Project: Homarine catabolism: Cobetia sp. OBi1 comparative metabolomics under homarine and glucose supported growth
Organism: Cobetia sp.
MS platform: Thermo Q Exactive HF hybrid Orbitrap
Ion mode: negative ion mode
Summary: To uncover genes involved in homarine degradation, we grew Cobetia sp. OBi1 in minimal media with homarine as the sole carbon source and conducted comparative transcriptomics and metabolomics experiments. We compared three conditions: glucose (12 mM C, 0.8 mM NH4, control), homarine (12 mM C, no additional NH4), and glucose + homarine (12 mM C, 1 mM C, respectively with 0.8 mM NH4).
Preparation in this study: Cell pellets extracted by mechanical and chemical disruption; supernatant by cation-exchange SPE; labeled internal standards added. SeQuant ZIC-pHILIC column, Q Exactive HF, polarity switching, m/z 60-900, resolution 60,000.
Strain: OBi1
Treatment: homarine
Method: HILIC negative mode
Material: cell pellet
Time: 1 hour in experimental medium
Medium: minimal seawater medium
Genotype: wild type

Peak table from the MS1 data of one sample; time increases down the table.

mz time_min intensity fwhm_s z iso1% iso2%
107.024 5.41 1.5e5 8 - - -
186.078 5.41 1.4e5 13 - - -
65.997 5.41 1.3e5 6 - - -
108.056 5.41 1.3e5 9 - - -
134.071 5.41 1.0e5 10 - - -
135.067 5.41 9.3e4 15 - - -
161.045 5.41 6.8e4 9 - - -
127.050 5.41 3.6e4 25 - - -
94.962 5.41 3.6e4 15 - - -
130.050 5.42 1.0e5 42 - - -
158.016 5.42 3.4e4 17 - - -
163.062 5.48 1.7e5 4 - - -
121.051 5.48 1.6e5 6 - - -
157.051 5.48 1.2e5 6 - - -
131.035 5.48 1.2e5 6 - - -
159.067 5.48 1.1e5 7 - - -
143.070 5.48 3.6e4 38 - - -
165.040 5.48 3.6e4 24 - - -
225.089 5.48 3.5e4 5 - - -
93.020 5.48 3.2e4 16 - - -
221.154 5.50 8.4e4 62 - - -
212.133 5.50 5.1e4 25 - - -
98.955 5.50 3.2e4 22 - - -
248.112 5.51 4.3e4 20 - - -
108.044 5.51 4.1e4 47 - - -
94.997 5.51 3.2e4 33 - - -
294.179 5.51 2.9e4 15 - - -
130.040 5.53 1.6e5 7 - - -
171.067 5.53 1.2e5 14 - - -
150.066 5.53 1.1e5 7 - - -
198.078 5.53 6.6e4 14 - - -
116.024 5.53 4.4e4 11 - - -
61.001 5.56 1.7e5 6 - - -
178.070 5.56 5.6e4 16 - - -
140.062 5.57 3.2e4 30 - - -
61.998 5.59 1.0e5 14 - - -
93.053 5.59 8.1e4 27 - - -
176.032 5.59 5.8e4 37 - - -
61.027 5.59 5.4e4 12 - - -
199.051 5.59 4.4e4 21 - - -
609.183 5.59 3.0e4 22 - - -
185.108 5.60 2.7e5 23 - - -
269.091 5.60 1.3e5 32 - - -
94.029 5.60 1.2e5 66 - - -
440.186 5.60 8.0e4 35 - - -
182.045 5.60 3.9e4 12 - - -
313.081 5.60 3.8e4 15 - - -
232.117 5.60 3.7e4 16 - - -
558.658 5.60 3.5e4 27 - - -
170.084 5.62 2.8e5 23 1 14 -
247.109 5.62 2.4e5 24 - - -
322.156 5.62 2.2e5 23 - - -
154.050 5.62 1.6e5 27 - - -
137.037 5.62 8.4e4 22 - - -
366.146 5.62 7.7e4 22 - - -
273.088 5.62 5.8e4 13 - - -
136.069 5.62 3.2e4 24 - - -
107.043 5.63 2.9e5 5 - - -
145.051 5.63 2.8e5 5 - - -
133.051 5.63 1.4e5 5 - - -
157.051 5.63 1.2e5 4 - - -
746.231 5.63 3.5e4 23 - - -
219.113 5.65 5.2e4 23 - - -
203.118 5.65 4.5e4 30 - - -
98.966 5.65 4.4e4 13 - - -
160.948 5.65 3.1e4 11 - - -
335.089 5.66 1.2e5 19 - - -
188.038 5.66 1.1e5 24 - - -
270.125 5.66 9.0e4 19 - - -
232.924 5.66 8.1e4 32 - - -
403.063 5.66 8.0e4 28 - - -
215.082 5.66 6.8e4 23 - - -
232.028 5.66 4.2e4 23 - - -
105.018 5.66 3.1e4 7 - - -
201.103 5.68 1.8e5 23 - - -
169.097 5.68 1.6e5 60 - - -
180.030 5.68 1.6e5 27 - - -
325.086 5.68 8.7e4 23 - - -
61.027 5.68 4.1e4 8 - - -
136.010 5.69 3.8e4 24 - - -
323.160 5.69 3.8e4 24 - - -
90.034 5.69 2.9e4 32 - - -
186.111 5.71 4.0e4 28 - - -
136.069 5.71 2.8e4 11 - - -
138.044 5.72 8.7e4 21 - - -
202.106 5.72 2.9e4 5 - - -
409.161 5.74 2.9e4 10 - - -
61.027 5.75 4.6e4 15 - - -
68.013 5.77 2.5e5 4 - - -
76.987 5.77 1.7e5 5 - - -
66.008 5.77 1.4e5 5 - - -
84.019 5.77 5.9e4 5 - - -
165.077 5.77 5.7e4 19 - - -
200.056 5.77 3.0e4 14 - - -
164.046 5.77 3.0e4 7 - - -
61.017 5.78 1.5e5 6 - - -
158.072 5.81 3.1e4 10 - - -
146.054 5.81 2.8e4 14 - - -
152.034 5.85 5.5e4 46 - - -
257.239 5.85 2.9e4 52 - - -
129.060 5.86 6.5e4 42 - - -
289.068 5.86 3.0e4 20 - - -
93.019 5.88 9.3e4 4 - - -
157.011 5.88 9.0e4 12 - - -
68.024 5.88 8.0e4 10 - - -
212.018 5.88 6.6e4 6 - - -
115.003 5.88 6.3e4 89 - - -
123.008 5.88 3.4e4 19 - - -
210.059 5.89 2.6e5 21 1 14 -
141.000 5.89 1.9e5 36 - - -
61.002 5.89 1.8e5 5 - - -
66.008 5.89 1.6e5 5 - - -
76.987 5.89 1.6e5 13 - - -
84.019 5.89 8.8e4 13 - - -
112.039 5.89 4.6e4 12 - - -
283.629 5.89 4.6e4 171 - - -
227.075 5.89 4.3e4 41 - - -
158.016 5.89 4.3e4 14 - - -
292.192 5.89 4.3e4 99 - - -
380.110 5.89 4.0e4 6 - - -
143.070 5.89 3.8e4 19 - - -
248.080 5.91 9.4e4 81 2 26 -
144.974 5.91 8.1e4 63 - - -
241.217 5.91 4.2e4 76 - - -
137.046 5.91 3.6e4 10 - - -
159.011 5.91 3.5e4 54 - - -
269.249 5.91 3.1e4 44 - - -
277.145 5.91 2.9e4 15 - - -
136.050 5.92 2.4e5 17 - - -
159.067 5.92 1.9e5 8 - - -
95.024 5.92 1.9e5 14 - - -
150.066 5.92 1.8e5 13 - - -
177.077 5.92 1.2e5 7 - - -
162.066 5.92 1.1e5 10 - - -
67.029 5.92 1.1e5 21 - - -
108.019 5.92 9.4e4 5 - - -
134.071 5.92 9.4e4 14 - - -
121.040 5.92 9.0e4 14 - - -
162.078 5.92 8.5e4 11 - - -
104.024 5.92 7.2e4 8 - - -
174.078 5.92 6.1e4 9 - - -
123.066 5.92 5.6e4 7 - - -
200.093 5.92 5.3e4 16 - - -
138.030 5.92 4.5e4 12 - - -
148.062 5.92 4.4e4 16 - - -
130.930 5.92 4.0e4 28 - - -
94.040 5.92 3.7e4 16 - - -
123.019 5.92 3.6e4 14 - - -
93.045 5.92 3.2e4 24 - - -
78.972 5.92 3.2e4 11 - - -
139.050 5.92 3.0e4 27 - - -
121.051 5.94 2.9e5 13 - - -
133.051 5.94 2.8e5 6 - - -
131.035 5.94 2.6e5 8 - - -
148.051 5.94 2.6e5 6 - - -
82.029 5.94 2.6e5 13 - - -
118.040 5.94 2.5e5 6 - - -
110.035 5.94 2.4e5 6 - - -
157.051 5.94 2.2e5 10 - - -
122.035 5.94 2.2e5 9 - - -
123.055 5.94 2.2e5 15 - - -
147.067 5.94 2.1e5 9 - - -
134.035 5.94 2.0e5 12 - - -
171.067 5.94 2.0e5 6 - - -
96.056 5.94 1.7e5 10 - - -
90.009 5.94 1.7e5 6 - - -
186.078 5.94 1.6e5 13 - - -
61.115 5.94 1.5e5 38 - - -
97.040 5.94 1.5e5 13 - - -
93.008 5.94 1.5e5 7 - - -
144.056 5.94 1.4e5 8 - - -
108.056 5.94 1.3e5 9 - - -
175.062 5.94 1.3e5 9 - - -
138.066 5.94 1.3e5 13 - - -
135.067 5.94 1.2e5 8 - - -
65.997 5.94 1.1e5 14 - - -
189.077 5.94 1.1e5 13 - - -
172.062 5.94 1.0e5 10 - - -
187.062 5.94 1.0e5 7 - - -
116.024 5.94 9.6e4 11 - - -
161.082 5.94 9.2e4 6 - - -
190.073 5.94 8.7e4 6 - - -
173.083 5.94 8.6e4 10 - - -
89.013 5.94 8.5e4 8 - - -
225.089 5.94 6.9e4 17 - - -
135.055 5.94 6.6e4 8 - - -
202.073 5.94 6.5e4 18 - - -
146.035 5.94 6.4e4 9 - - -
119.060 5.94 6.3e4 9 - - -
185.082 5.94 6.1e4 21 - - -
216.089 5.94 6.0e4 14 - - -
119.024 5.94 5.9e4 15 - - -
160.051 5.94 5.8e4 10 - - -
191.093 5.94 5.6e4 11 - - -
96.019 5.94 5.6e4 9 - - -
210.078 5.94 5.4e4 7 - - -
173.046 5.94 5.2e4 28 - - -
133.040 5.94 5.1e4 7 - - -
158.046 5.94 4.8e4 13 - - -
61.004 5.94 4.7e4 8 - - -
164.082 5.94 4.1e4 16 - - -
115.014 5.94 3.8e4 33 - - -
204.088 5.94 3.7e4 7 - - -
142.040 5.94 3.6e4 14 - - -
199.073 5.94 3.6e4 9 - - -
201.078 5.94 3.5e4 15 - - -
151.062 5.94 3.3e4 6 - - -
150.030 5.94 3.3e4 11 - - -
146.096 5.94 3.2e4 23 - - -
93.000 5.94 3.0e4 18 - - -
146.071 5.97 9.3e4 6 - - -
61.036 5.97 5.4e4 26 - - -
129.055 5.97 4.9e4 52 - - -
174.067 5.97 3.5e4 9 - - -
312.172 5.97 3.1e4 16 - - -
163.062 5.98 2.1e5 13 - - -
124.050 5.98 2.0e5 13 - - -
61.998 5.98 1.0e5 22 - - -
110.024 5.98 8.7e4 26 - - -
128.009 5.98 8.4e4 39 - - -
112.022 5.98 7.6e4 25 - - -
212.132 5.98 7.3e4 34 - - -
61.027 5.98 5.3e4 39 - - -
120.019 5.98 4.4e4 11 - - -
127.050 5.98 4.2e4 18 - - -
140.046 5.98 4.1e4 11 - - -
164.046 5.98 3.9e4 7 - - -
188.057 5.98 3.7e4 16 - - -
95.984 5.98 3.3e4 7 - - -
122.071 5.98 3.3e4 7 - - -
84.044 5.98 3.1e4 12 - - -
91.980 5.98 2.9e4 16 - - -
326.188 5.98 2.8e4 27 - - -
61.115 6.00 1.4e5 5 - - -
84.027 6.01 3.7e4 40 - - -
217.836 6.01 3.0e4 7 - - -
159.077 6.03 2.7e5 54 - - -
68.013 6.03 2.6e5 14 - - -
65.997 6.03 3.6e4 7 - - -
265.044 6.03 3.5e4 18 - - -
285.270 6.03 3.2e4 15 - - -
116.034 6.03 3.2e4 18 - - -
81.045 6.04 2.6e5 14 - - -
94.997 6.06 3.9e4 38 - - -
239.140 6.07 8.0e4 153 - - -
279.039 6.09 7.6e4 13 - - -
243.018 6.09 4.8e4 44 - - -
98.955 6.09 3.3e4 9 - - -
306.058 6.10 2.8e5 16 1 14 -
61.115 6.14 1.3e5 7 - - -
76.003 6.14 5.0e4 7 - - -
212.016 6.14 4.7e4 8 - - -
156.996 6.14 3.9e4 25 - - -
120.056 6.15 2.7e5 7 - - -
121.051 6.15 2.3e5 5 - - -
105.045 6.15 2.3e5 6 - - -
130.040 6.15 2.2e5 5 - - -
136.051 6.15 2.1e5 6 - - -
111.055 6.15 2.0e5 7 - - -
163.062 6.15 1.6e5 5 - - -
186.078 6.15 1.3e5 5 - - -
147.067 6.15 1.3e5 7 - - -
138.066 6.15 1.2e5 5 - - -
157.051 6.15 1.2e5 5 - - -
175.062 6.15 8.3e4 6 - - -
121.040 6.15 7.6e4 6 - - -
89.013 6.15 4.7e4 6 - - -
164.082 6.15 3.7e4 22 - - -
164.046 6.15 3.6e4 6 - - -
165.040 6.15 3.6e4 9 - - -
140.045 6.15 3.1e4 6 - - -
133.051 6.17 2.1e5 6 - - -
131.035 6.17 1.8e5 5 - - -
148.051 6.17 1.8e5 6 - - -
118.040 6.17 1.7e5 6 - - -
150.066 6.17 1.6e5 7 - - -
171.067 6.17 1.6e5 7 - - -
159.067 6.17 1.5e5 6 - - -
122.035 6.17 1.4e5 7 - - -
90.009 6.17 9.0e4 7 - - -
149.046 6.17 8.7e4 6 - - -
189.077 6.17 8.2e4 6 - - -
161.082 6.17 6.0e4 6 - - -
162.078 6.17 5.5e4 6 - - -
165.077 6.17 4.3e4 23 - - -
191.093 6.17 3.9e4 6 - - -
120.019 6.17 3.9e4 7 - - -
158.046 6.17 3.8e4 6 - - -
61.017 6.18 9.9e4 4 - - -
212.018 6.20 5.2e4 14 - - -
119.034 6.20 4.6e4 35 - - -
381.007 6.20 3.4e4 9 - - -
312.172 6.26 3.5e4 13 - - -
61.115 6.28 1.3e5 38 - - -
117.055 6.29 3.0e4 21 - - -
258.921 6.31 4.7e4 52 - - -
61.005 6.31 3.4e4 34 - - -
124.981 6.31 3.0e4 50 - - -
130.040 6.36 2.4e5 4 - - -
105.045 6.36 2.2e5 4 - - -
121.051 6.36 2.2e5 4 - - -
133.051 6.36 2.2e5 4 - - -
148.051 6.36 2.0e5 4 - - -
131.035 6.36 1.9e5 4 - - -
118.040 6.36 1.9e5 4 - - -
110.035 6.36 1.8e5 5 - - -
159.067 6.36 1.8e5 4 - - -
134.035 6.36 1.7e5 5 - - -
171.067 6.36 1.7e5 4 - - -
163.062 6.36 1.7e5 4 - - -
136.051 6.36 1.6e5 7 - - -
186.078 6.36 1.6e5 4 - - -
122.035 6.36 1.6e5 4 - - -
147.067 6.36 1.6e5 4 - - -
157.051 6.36 1.5e5 4 - - -
150.066 6.36 1.4e5 5 - - -
162.066 6.36 1.1e5 4 - - -
107.024 6.36 1.1e5 5 - - -
172.062 6.36 1.1e5 4 - - -
175.062 6.36 1.0e5 4 - - -
177.077 6.36 1.0e5 7 - - -
90.009 6.36 1.0e5 6 - - -
146.071 6.36 9.8e4 4 - - -
76.987 6.36 9.6e4 6 - - -
198.078 6.36 9.0e4 5 - - -
138.066 6.36 8.6e4 8 - - -
149.046 6.36 8.6e4 10 - - -
144.056 6.36 8.1e4 4 - - -
173.083 6.36 8.0e4 4 - - -
89.013 6.36 7.2e4 7 - - -
187.062 6.36 7.1e4 4 - - -
134.071 6.36 7.0e4 5 - - -
119.060 6.36 6.9e4 10 - - -
108.019 6.36 6.7e4 5 - - -
116.024 6.36 6.6e4 10 - - -
135.067 6.36 6.5e4 4 - - -
123.067 6.36 6.4e4 6 - - -
185.083 6.36 5.6e4 7 - - -
135.055 6.36 5.3e4 5 - - -
200.094 6.36 5.3e4 6 - - -
216.089 6.36 5.2e4 5 - - -
202.073 6.36 4.9e4 7 - - -
184.062 6.36 4.8e4 8 - - -
225.089 6.36 4.7e4 6 - - -
190.073 6.36 4.4e4 12 - - -
133.040 6.36 4.2e4 12 - - -
160.051 6.36 4.1e4 8 - - -
146.035 6.36 3.9e4 15 - - -
191.093 6.36 3.4e4 11 - - -
148.062 6.36 3.3e4 10 - - -
158.072 6.36 3.2e4 5 - - -
101.034 6.36 2.9e4 31 - - -
61.001 6.37 1.7e5 5 - - -
94.962 6.37 3.8e4 70 - - -
98.035 6.37 3.0e4 13 - - -
95.975 6.39 1.2e5 140 - - -
198.954 6.40 3.2e4 37 - - -
265.157 6.42 3.9e4 28 - - -
135.030 6.44 1.2e5 25 - - -
61.036 6.47 3.6e4 12 - - -
122.035 6.48 9.2e4 4 - - -
61.998 6.48 6.8e4 13 - - -
110.043 6.48 3.0e4 8 - - -
174.077 6.48 3.0e4 10 - - -
227.057 6.50 3.0e4 40 - - -
312.899 6.52 3.2e4 8 - - -
212.019 6.53 4.0e4 9 - - -
276.932 6.53 3.1e4 38 - - -
170.082 6.56 3.2e4 20 - - -
339.904 6.58 1.7e5 92 - - -
336.899 6.60 5.5e4 77 - - -
124.990 6.61 9.9e4 37 - - -
128.034 6.63 2.9e5 18 - - -
128.993 6.63 6.5e4 37 - - -
107.933 6.63 4.9e4 92 - - -
92.024 6.64 2.9e5 4 - - -
133.051 6.64 2.2e5 4 - - -
121.051 6.64 2.2e5 4 - - -
130.040 6.64 2.2e5 4 - - -
163.062 6.64 2.1e5 4 - - -
105.045 6.64 2.1e5 4 - - -
148.051 6.64 1.8e5 5 - - -
136.051 6.64 1.8e5 4 - - -
131.035 6.64 1.7e5 6 - - -
122.035 6.64 1.6e5 4 - - -
171.067 6.64 1.6e5 4 - - -
159.067 6.64 1.6e5 4 - - -
118.040 6.64 1.6e5 4 - - -
157.051 6.64 1.5e5 4 - - -
147.067 6.64 1.4e5 5 - - -
150.066 6.64 1.4e5 4 - - -
186.078 6.64 1.3e5 5 - - -
177.077 6.64 1.2e5 5 - - -
76.987 6.64 1.1e5 4 - - -
172.062 6.64 1.1e5 4 - - -
144.056 6.64 1.1e5 8 - - -
162.066 6.64 9.1e4 4 - - -
175.062 6.64 9.0e4 4 - - -
96.056 6.64 8.9e4 4 - - -
108.019 6.64 8.5e4 5 - - -
